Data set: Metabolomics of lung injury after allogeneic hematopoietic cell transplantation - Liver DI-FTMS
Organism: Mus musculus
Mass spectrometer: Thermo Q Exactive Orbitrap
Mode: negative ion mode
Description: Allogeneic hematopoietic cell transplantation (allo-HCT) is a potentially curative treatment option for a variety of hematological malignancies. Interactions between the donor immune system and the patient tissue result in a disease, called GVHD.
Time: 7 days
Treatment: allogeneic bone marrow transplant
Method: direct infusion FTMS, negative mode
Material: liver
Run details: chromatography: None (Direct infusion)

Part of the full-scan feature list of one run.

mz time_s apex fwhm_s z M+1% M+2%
196.843 469 8.9e4 75 - - -
1172.824 474 1.7e5 178 - - -
1522.691 474 7.7e4 124 - - -
1524.802 474 7.4e4 156 - - -
1220.713 474 7.2e4 162 - - -
820.855 474 6.7e4 97 - - -
1486.692 480 3.3e5 189 - - -
1520.694 480 2.3e5 189 - - -
1552.684 480 2.1e5 189 - - -
914.710 480 2.0e5 32 - - -
788.525 480 2.0e5 189 - - -
719.588 480 1.1e5 189 - - -
1354.708 480 1.1e5 172 - - -
563.362 480 1.0e5 194 - - -
1334.722 480 9.3e4 156 - - -
1322.703 480 9.0e4 172 - - -
1058.935 480 6.5e4 32 - - -
918.732 485 2.5e5 194 - - -
898.737 485 2.1e5 162 - - -
851.587 485 1.6e5 129 - - -
830.597 485 9.6e4 59 - - -
558.334 485 9.5e4 184 - - -
735.583 490 5.4e5 194 1 48 -
251.166 490 1.7e5 43 - - -
1421.704 490 7.1e4 32 - - -
219.174 496 1.8e5 189 - - -
630.487 496 1.3e5 194 - - -
1185.811 496 1.0e5 59 - - -
865.706 496 9.0e4 189 - - -
219.176 501 3.2e6 189 1 12 -
889.707 501 7.5e5 75 - - -
892.726 501 6.0e5 173 - - -
827.570 501 1.2e5 189 1 76 -
924.757 501 8.9e4 38 - - -
868.564 506 5.4e5 184 1 69 53
1450.787 506 4.4e5 70 - - -
1416.785 506 2.5e5 92 - - -
1118.816 506 2.3e5 65 - - -
803.570 506 2.0e5 194 1 44 72
1186.805 506 1.4e5 81 - - -
907.775 506 1.4e5 48 1 89 58
1316.791 506 1.4e5 70 - - -
1084.814 506 1.3e5 81 - - -
807.583 506 1.1e5 194 - - -
790.518 506 1.1e5 194 - - -
808.587 506 1.0e5 183 - - -
739.536 506 9.8e4 194 - - -
921.697 506 9.5e4 70 - - -
864.695 506 9.1e4 70 - - -
530.303 506 8.3e4 178 - - -
1150.806 506 8.2e4 75 - - -
792.533 512 1.6e6 194 1 73 48
795.543 512 1.4e6 194 1 12 55
820.564 512 1.4e6 189 1 65 41
844.564 512 1.4e6 194 1 61 39
816.533 512 1.3e6 194 1 64 50
840.533 512 1.1e6 194 1 73 57
796.547 512 1.1e6 194 1 30 60
819.543 512 8.9e5 194 1 20 59
843.543 512 8.9e5 189 1 17 64
823.574 512 8.2e5 194 1 67 47
847.575 512 6.1e5 194 1 77 54
799.557 512 6.1e5 189 1 28 59
1284.801 512 5.6e5 70 1 25 -
800.560 512 4.9e5 189 1 31 57
917.739 512 4.8e5 183 1 83 73
898.747 512 4.7e5 38 1 35 71
1184.807 512 4.6e5 86 - - -
847.557 512 3.9e5 189 1 50 56
913.707 512 3.4e5 183 1 80 46
848.560 512 3.2e5 189 1 65 -
1218.810 512 3.2e5 65 - - -
1250.799 512 3.2e5 97 - - -
824.560 512 3.1e5 194 1 78 -
871.575 512 3.1e5 189 1 82 57
921.752 512 3.1e5 119 1 43 48
1550.780 512 3.0e5 65 1 27 27
796.538 512 2.6e5 189 - - -
919.332 512 2.3e5 189 1 57 35
887.692 512 2.0e5 189 1 86 -
828.591 512 2.0e5 189 1 74 -
903.337 512 1.9e5 189 1 52 -
866.549 512 1.9e5 194 1 68 -
847.648 512 1.7e5 189 1 59 -
847.547 512 1.5e5 189 1 75 82
738.542 512 1.5e5 194 - - -
804.574 512 1.5e5 92 1 49 91
903.754 512 1.5e5 81 1 79 72
906.774 512 1.5e5 48 - - -
827.578 512 1.4e5 189 1 82 -
627.477 512 1.4e5 194 - - -
851.571 512 1.3e5 205 1 73 71
865.707 512 1.2e5 27 1 86 92
853.498 512 1.2e5 32 - - -
628.481 512 1.1e5 189 - - -
911.692 512 1.0e5 97 1 77 -
821.632 512 9.9e4 189 - - -
940.719 512 9.8e4 38 - - -
926.723 512 9.6e4 70 - - -
872.731 512 9.2e4 32 1 87 -
